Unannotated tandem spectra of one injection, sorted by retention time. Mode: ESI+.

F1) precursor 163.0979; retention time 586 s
dominant (above 70% of base peak)	163.0980,122.0717,54.0346
major (30-70%)	136.0872,81.0454
minor (10-30%)	113.9641,95.0609
trace (below 10%)	146.0714,140.0820,137.0913,131.9743,123.0793,121.0764,121.0642,120.0559,107.0860,107.0608,97.0766,82.0532,80.0376,72.9379,68.0502

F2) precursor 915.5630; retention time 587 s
dominant (above 70% of base peak)	609.2720,577.2462,549.2513,531.2409
major (30-70%)	637.2676,608.2649,591.2615
minor (10-30%)	610.2758,592.2678,578.2490,559.2345,550.2553,548.2429,535.2352,533.2586,532.2447,503.2496,476.2178,475.2122,459.2177
trace (below 10%)	638.2729,607.2578,593.2755,536.2388,521.2630,519.2354,515.2473,69.0707

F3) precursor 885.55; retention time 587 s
dominant (above 70% of base peak)	547.2355
major (30-70%)	607.2567,503.2466
minor (10-30%)	608.2636,579.2634,549.2513,548.2407,521.2619,501.2308,475.2103
trace (below 10%)	606.2488,589.2452,575.2307,546.2274,535.2269,534.2257,533.2216,531.2413,529.2250,520.2496,519.2438,504.2524,502.2400,491.2041,487.2105,477.2245,446.2500,69.0707

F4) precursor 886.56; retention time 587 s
dominant (above 70% of base peak)	609.2704,549.2497,531.2392,503.2447
major (30-70%)	591.2601,559.2339,521.2592,515.2444,475.2116
minor (10-30%)	608.2622,577.2445,563.2655,550.2570,548.2408,547.2339,536.2413,535.2308,502.2371,485.2336,477.2245
trace (below 10%)	607.2549,541.2231,517.2231,499.2126,492.2537,476.2102,459.2162,420.2310

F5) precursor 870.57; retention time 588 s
dominant (above 70% of base peak)	593.2762,533.2552
major (30-70%)	592.2685
minor (10-30%)	459.2180
trace (below 10%)	591.2602,577.2449,560.2415,532.2458,531.2401,520.2452,519.2391,505.2208,492.2527,491.2449,461.2333,460.2247

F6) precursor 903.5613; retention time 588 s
dominant (above 70% of base peak)	565.2451,519.2407
major (30-70%)	597.2709,592.2701,566.2484,547.2330,537.2540,533.2590,531.2415,520.2462,503.2487,491.2007,459.2182
minor (10-30%)	625.2642,624.2534,607.2550,593.2491,591.2619,582.2462,581.2377,564.2320,548.2343,538.2593,532.2461,505.2230,501.2308,492.2018,460.2270

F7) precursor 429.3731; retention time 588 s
dominant (above 70% of base peak)	165.0912
minor (10-30%)	205.1225,191.1069,177.0913,163.1119,149.0963,71.0862,57.0707
trace (below 10%)	415.1490,401.1755,219.1384,201.1269,189.1278,187.1120,177.1269,175.1119,173.1325,166.0944,164.0835,139.0753,137.0962,109.1016,97.1018,95.0861,85.1018,83.0860,81.0705,69.0707

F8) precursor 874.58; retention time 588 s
dominant (above 70% of base peak)	595.2836,594.2798,535.2626,534.2595
major (30-70%)	593.2751,533.2564
minor (10-30%)	596.2865,536.2661,461.2279,460.2231
trace (below 10%)	592.2692,579.2518,562.2513,521.2468,520.2430,519.2349,494.2612,493.2552,492.2524,463.2406,462.2337,459.2183

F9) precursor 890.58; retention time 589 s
dominant (above 70% of base peak)	611.2771,551.2570,550.2524,533.2458,532.2426,504.2479
major (30-70%)	610.2736,593.2667,592.2635,561.2403,560.2367,552.2609,549.2478,531.2388,523.2654,522.2625,517.2517,516.2468,505.2521,503.2436,477.2189,476.2144
minor (10-30%)	612.2794,609.2689,534.2501,515.2421,486.2391,478.2239

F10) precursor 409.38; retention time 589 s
dominant (above 70% of base peak)	137.1326,95.0861
major (30-70%)	121.1015,109.1016,81.0705
minor (10-30%)	229.1957,203.1797,191.1796,189.1644,175.1479,163.1485,161.1324,149.1326,147.1168,135.1172,133.1016,123.1171,119.0860,107.0860,93.0705,83.0861,69.0706
trace (below 10%)	215.1798,177.1638,97.1017,96.0893,67.0548,57.0705

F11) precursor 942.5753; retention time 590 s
dominant (above 70% of base peak)	608.2625,592.2680,547.2344,533.2578,531.2395,519.2417,459.2182
major (30-70%)	607.2548,591.2610,579.2203,563.2280,549.2509,548.2367,535.2345,532.2457,520.2474,503.2468,475.2115,460.2238
minor (10-30%)	609.2686,593.2663,577.2472,575.2300,565.2433,564.2346,536.2404,505.2204,492.2584

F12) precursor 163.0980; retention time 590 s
dominant (above 70% of base peak)	163.0980,122.0716,54.0346
major (30-70%)	136.0871,81.0453
minor (10-30%)	113.9641,95.0610
trace (below 10%)	146.0716,140.0820,131.9744,123.0791,121.0767,121.0643,120.0563,107.0858,107.0607,97.0765,82.0532,80.0375,72.9378,68.0502,63.9582,63.9544,55.0381

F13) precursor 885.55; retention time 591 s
dominant (above 70% of base peak)	547.2344
major (30-70%)	607.2553,503.2455
minor (10-30%)	608.2625,579.2618,549.2503,548.2398,534.2252,501.2301,475.2072
trace (below 10%)	606.2481,575.2284,546.2252,535.2357,531.2410,530.2317,529.2242,521.2598,520.2498,519.2429,504.2526,502.2404,491.2037,487.2129,477.2227,476.2103,446.2485,69.0706

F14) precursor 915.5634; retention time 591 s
dominant (above 70% of base peak)	609.2705,577.2447,549.2501,531.2396
major (30-70%)	608.2634,591.2603
minor (10-30%)	637.2660,610.2745,592.2656,578.2479,550.2539,548.2407,535.2341,533.2577,532.2436,503.2494,476.2186,475.2096,459.2151
trace (below 10%)	638.2700,607.2564,559.2335,536.2374,519.2358,515.2460,487.2523,477.2233,69.0705

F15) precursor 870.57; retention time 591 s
dominant (above 70% of base peak)	593.2759,533.2549
major (30-70%)	592.2681
minor (10-30%)	459.2177
trace (below 10%)	591.2604,577.2454,565.2823,560.2411,534.2571,532.2452,531.2397,520.2441,519.2387,505.2191,492.2524,461.2326,460.2243

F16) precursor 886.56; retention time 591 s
dominant (above 70% of base peak)	609.2704,549.2497,531.2392,503.2445
major (30-70%)	591.2602,559.2338,548.2405,547.2337,521.2595,515.2443,475.2117
minor (10-30%)	608.2623,607.2549,577.2442,563.2663,550.2570,536.2407,535.2313,502.2366,485.2336,477.2243
trace (below 10%)	579.2626,517.2232,504.2538,501.2289,492.2544,476.2128,420.2310

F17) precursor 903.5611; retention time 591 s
dominant (above 70% of base peak)	565.2444,519.2404
major (30-70%)	625.2635,597.2712,592.2689,591.2632,566.2490,547.2338,537.2550,533.2574,531.2393,520.2451,491.1996,459.2181
minor (10-30%)	607.2554,593.2465,582.2452,581.2399,580.2496,575.2301,564.2338,538.2584,532.2473,505.2227,503.2510,501.2324,492.2018,460.2255

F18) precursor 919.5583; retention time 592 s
dominant (above 70% of base peak)	608.2634,607.2565,549.2526,547.2355
major (30-70%)	579.2632,548.2413,535.2360,475.2133
minor (10-30%)	641.2612,623.2507,613.2701,609.2696,595.2599,593.2380,591.2239,581.2403,580.2668,575.2296,565.2502,563.2303,553.2461,550.2539,536.2390,520.2487,519.2460,476.2198,268.1573,69.0707

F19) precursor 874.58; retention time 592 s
dominant (above 70% of base peak)	595.2829,594.2791,535.2619,534.2589
major (30-70%)	593.2746,533.2555
minor (10-30%)	596.2855,536.2651,461.2271,460.2221
trace (below 10%)	592.2705,579.2450,562.2531,521.2483,520.2422,519.2407,507.2256,506.2253,494.2586,493.2553,463.2371,462.2327,459.2180

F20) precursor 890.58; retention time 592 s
dominant (above 70% of base peak)	611.2769,551.2565,550.2521,533.2456,532.2421,505.2515,504.2476
major (30-70%)	610.2727,593.2664,592.2637,561.2401,560.2365,552.2606,549.2470,531.2391,523.2650,522.2635,516.2473,503.2435,477.2186,476.2130
minor (10-30%)	612.2783,609.2692,534.2502,517.2511,515.2418,486.2386,478.2242

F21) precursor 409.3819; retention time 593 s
dominant (above 70% of base peak)	137.1323,95.0858
major (30-70%)	135.1166,123.1168,109.1013,81.0703
minor (10-30%)	215.1792,189.1636,175.1479,163.1479,161.1324,149.1322,147.1167,133.1010,121.1012,119.0856,107.0857,93.0701,83.0859,69.0704
trace (below 10%)	229.1950,177.1637,159.1167,105.0697,97.1016,67.0547,57.0705,55.0548

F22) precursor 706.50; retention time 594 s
dominant (above 70% of base peak)	495.2661
major (30-70%)	439.2034
minor (10-30%)	551.3287,496.2698,383.1405
trace (below 10%)	440.2073,57.0707

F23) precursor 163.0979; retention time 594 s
dominant (above 70% of base peak)	163.0981,122.0717,81.0454,54.0347
major (30-70%)	136.0872
minor (10-30%)	113.9641,95.0609
trace (below 10%)	146.0717,140.0819,137.0909,131.9745,123.0792,121.0763,121.0639,112.9672,107.0860,107.0610,98.0718,97.0766,93.0704,83.0612,82.0532,80.0375,72.9378,68.0501

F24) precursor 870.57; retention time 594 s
dominant (above 70% of base peak)	593.2764,533.2554
major (30-70%)	592.2686
minor (10-30%)	459.2180
trace (below 10%)	577.2454,560.2415,532.2463,531.2401,520.2452,519.2391,505.2196,492.2526,461.2333,460.2251

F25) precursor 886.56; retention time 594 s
dominant (above 70% of base peak)	609.2709,549.2501,531.2397,503.2449
major (30-70%)	591.2606,559.2343,521.2591,515.2449,475.2116
minor (10-30%)	608.2629,577.2449,563.2658,550.2574,548.2413,547.2339,536.2413,535.2312,502.2368,485.2343,477.2252
trace (below 10%)	607.2543,541.2248,517.2239,492.2543,476.2108,459.2169,420.2312,69.0706

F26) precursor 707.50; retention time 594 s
dominant (above 70% of base peak)	495.2663
major (30-70%)	496.2697,439.2036
minor (10-30%)	551.3293,440.2072,383.1411
trace (below 10%)	552.3324,497.2729,384.1454,57.0707

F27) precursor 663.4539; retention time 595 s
dominant (above 70% of base peak)	495.2663,439.2036
major (30-70%)	383.1409
minor (10-30%)	496.2700,440.2076,57.0707
trace (below 10%)	551.3276,384.1438,327.0783,140.0821

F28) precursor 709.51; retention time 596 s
dominant (above 70% of base peak)	496.2682,495.2647
major (30-70%)	440.2057,439.2023
minor (10-30%)	551.3268,497.2715,383.1401
trace (below 10%)	553.3339,552.3312,498.2746,441.2083,384.1428,327.0752,57.0705

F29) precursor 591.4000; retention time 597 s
dominant (above 70% of base peak)	591.3976
major (30-70%)	535.3336,534.3375,479.2712,478.2749,422.2122
minor (10-30%)	477.2719,423.2078,421.2087,307.1664,306.1635,290.1400,289.1367,250.1009
trace (below 10%)	536.3318,533.3361,367.1435,366.1501,365.1476,309.0833,308.1605,291.1353,251.1038,247.1812,234.0777,233.0747,231.0988,57.0706

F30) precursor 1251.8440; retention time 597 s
dominant (above 70% of base peak)	589.3972
major (30-70%)	533.3348
minor (10-30%)	590.3999,477.2720
trace (below 10%)	534.3372,478.2743,421.2092,306.1635,289.1371,250.1010

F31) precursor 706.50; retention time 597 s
dominant (above 70% of base peak)	495.2659
major (30-70%)	439.2033
minor (10-30%)	496.2695,383.1405
trace (below 10%)	551.3280,440.2071,57.0707

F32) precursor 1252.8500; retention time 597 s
dominant (above 70% of base peak)	589.3969
major (30-70%)	590.3998,533.3344
minor (10-30%)	534.3371,477.2716,421.2090
trace (below 10%)	591.3976,535.3344,478.2742,422.2119,306.1634,289.1369,250.1008

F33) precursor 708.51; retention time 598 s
dominant (above 70% of base peak)	495.2657
major (30-70%)	496.2693,439.2032
minor (10-30%)	551.3282,440.2066,383.1409
trace (below 10%)	552.3307,497.2712,441.2112,384.1453,57.0707

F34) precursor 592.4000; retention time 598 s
dominant (above 70% of base peak)	592.3975,479.2702
major (30-70%)	536.3344,535.3340,480.2715,423.2068
minor (10-30%)	478.2743,424.2085,422.2110,367.1432,308.1603,307.1664,306.1632,291.1333,290.1398,289.1364,250.1007,57.0706
trace (below 10%)	534.3337,533.2551,311.0796,309.1626,252.0958,251.1034,247.1797,234.0774,233.0950,233.0739

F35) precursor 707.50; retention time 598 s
dominant (above 70% of base peak)	495.2665
major (30-70%)	496.2701,439.2037
minor (10-30%)	551.3289,440.2076,383.1409
trace (below 10%)	707.4995,552.3322,497.2737,384.1437,57.0702

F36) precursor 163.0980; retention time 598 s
dominant (above 70% of base peak)	163.0980,122.0717,81.0454,54.0346
major (30-70%)	136.0871
minor (10-30%)	113.9641,95.0609
trace (below 10%)	146.0712,140.0822,131.9747,123.0792,121.1017,121.0762,121.0642,120.0561,112.9673,107.0859,98.0718,97.0765,93.0705,82.0532,80.0376,72.9379,68.0503,56.0503

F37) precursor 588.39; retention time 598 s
dominant (above 70% of base peak)	533.3348,477.2720,421.2093
major (30-70%)	306.1636,289.1370
minor (10-30%)	365.1465,309.0840,250.1010,233.0744,231.0986
trace (below 10%)	418.2886,287.1210,247.1807,245.1648,191.1179,175.1483,166.1228,118.9735,57.0706

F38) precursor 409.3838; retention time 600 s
dominant (above 70% of base peak)	95.0861
major (30-70%)	149.1328,137.1327,123.1172,121.1016,109.1017,107.0861,81.0705
minor (10-30%)	257.2263,231.2108,217.1952,203.1798,177.1642,175.1485,163.1484,161.1328,147.1172,135.1171,133.1016,119.0858,111.1173,97.1019,93.0704,83.0862,69.0706
trace (below 10%)	271.2421,189.1637,57.0707

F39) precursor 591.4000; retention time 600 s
dominant (above 70% of base peak)	591.3978
major (30-70%)	535.3343,534.3370,479.2719,478.2745,422.2119
minor (10-30%)	477.2695,423.2075,421.2086,307.1669,306.1638,290.1401,289.1367,250.1010
trace (below 10%)	533.3348,480.2729,366.1499,309.0844,308.1606,291.1358,251.1033,248.1851,247.1800,234.0764,233.0746,232.1018,231.0991,57.0706

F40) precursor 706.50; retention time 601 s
dominant (above 70% of base peak)	495.2663
major (30-70%)	439.2035
minor (10-30%)	551.3292,496.2700,383.1412
trace (below 10%)	440.2070,57.0707

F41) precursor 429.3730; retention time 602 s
dominant (above 70% of base peak)	165.0912
minor (10-30%)	205.1227,191.1070,177.0912,164.0833,163.1120,71.0862,57.0707
trace (below 10%)	311.2947,219.1385,201.1275,187.1120,177.1274,175.1118,173.1324,166.0945,159.1170,149.0963,137.0958,123.1170,121.1018,109.1016,97.1020,95.0860,85.1017,83.0861,81.0705,69.0706

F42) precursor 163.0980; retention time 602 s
dominant (above 70% of base peak)	163.0977,122.0714,54.0346
major (30-70%)	136.0869,81.0452
minor (10-30%)	113.9639,95.0608
trace (below 10%)	146.0711,140.0819,131.9742,123.0789,121.1013,121.0761,121.0639,120.0556,112.9670,107.0858,107.0607,97.0764,93.0703,83.0609,82.0531,80.0374,72.9377,68.0500,63.9556,56.0502

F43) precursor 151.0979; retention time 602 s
dominant (above 70% of base peak)	151.0977,111.0794
major (30-70%)	110.0716
minor (10-30%)	134.0713,124.0870,109.0765,69.0453,68.0501
trace (below 10%)	135.0917,133.0759,123.0919,122.0715,107.0608,97.0764,95.0861,95.0608,94.0656,93.0451,84.0562,83.0609,82.0656,81.0454,70.0659,68.0330,67.0297,59.0611,58.0658,56.0502

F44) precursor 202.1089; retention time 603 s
dominant (above 70% of base peak)	161.0823
minor (10-30%)	202.1089,120.0559
trace (below 10%)	179.0928,175.0977,162.0881,159.1168,147.1165,134.0713,121.0641,119.0609,107.0859,102.0917,95.0609,93.0452,79.0297,68.0501

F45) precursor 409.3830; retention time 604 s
dominant (above 70% of base peak)	95.0859
major (30-70%)	149.1322,137.1325,123.1169,121.1014,109.1014,107.0857,81.0704
minor (10-30%)	308.8079,175.1480,163.1482,161.1322,147.1167,135.1169,133.1013,119.0857,97.1016,93.0703,83.0860,69.0704,67.0550,64.0331,57.0707
trace (below 10%)	229.1948,203.1790,189.1639,177.1639,55.0548

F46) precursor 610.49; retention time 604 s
dominant (above 70% of base peak)	165.0910
minor (10-30%)	181.1223,166.0943,111.0443
trace (below 10%)	311.2944,217.1224,205.1229,203.1066,182.1258,177.0911,163.1117,145.1013,135.1168,125.0597,109.1014,107.0859,97.1015,95.0860,83.0861,81.0704,71.0861,69.0705,57.0706

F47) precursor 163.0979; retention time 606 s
dominant (above 70% of base peak)	163.0978,122.0715,54.0346
major (30-70%)	136.0870,81.0453
minor (10-30%)	113.9639,95.0608
trace (below 10%)	146.0712,140.0820,137.0908,131.9743,123.0804,121.0762,121.0637,120.0557,112.9667,110.0715,109.0763,107.0858,97.0765,90.9482,83.0610,82.0531,80.0375,72.9378,68.0501,64.0932,56.0503

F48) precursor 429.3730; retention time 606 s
dominant (above 70% of base peak)	165.0911
minor (10-30%)	205.1223,191.1068,177.0911,163.1118,71.0862,57.0706
trace (below 10%)	311.2952,219.1379,201.1273,187.1116,177.1271,175.1118,173.1327,166.0943,164.0836,159.1171,149.0961,137.0962,121.1013,109.1013,97.1017,95.0859,85.1018,83.0861,81.0705,69.0705,55.0548

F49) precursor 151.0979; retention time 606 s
dominant (above 70% of base peak)	151.0976,111.0793
major (30-70%)	110.0715
minor (10-30%)	134.0713,124.0870,109.0765,68.0501,67.0297
trace (below 10%)	135.0916,133.0761,123.0917,122.0713,110.0833,107.0606,97.0764,95.0609,94.0655,93.0452,85.0765,84.0561,83.0609,82.0656,81.0450,70.0655,69.0453,68.0330,59.0611,56.0501

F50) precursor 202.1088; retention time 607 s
dominant (above 70% of base peak)	161.0821
minor (10-30%)	202.1092,120.0558
trace (below 10%)	179.0926,175.0975,162.0885,145.1009,134.0715,121.0641,119.0609,102.0918,95.0609,93.0451,79.0295

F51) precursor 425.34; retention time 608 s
dominant (above 70% of base peak)	165.0910,109.1015,95.0859
major (30-70%)	203.1067,201.0910,189.0910,177.1638,177.0910,175.0753,151.0752,135.1169,123.1170,121.1014,107.0858,83.0860,81.0704,69.0705,57.0706
minor (10-30%)	217.1218,215.1074,191.1069,161.1322,149.1328,137.1323,133.1012,97.1017,93.0702,55.0550

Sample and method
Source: Euphorbiaceae
MS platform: Q-Exactive Plus
Preparation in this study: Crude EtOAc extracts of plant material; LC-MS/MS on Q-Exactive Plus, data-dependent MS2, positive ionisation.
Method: Q-Exactive Plus, ddMS2, positive mode
Setting: New Caledonia
Material: plant crude extract
Extract: ethyl acetate
Data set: New Caledonian Euphorbiaceae part2
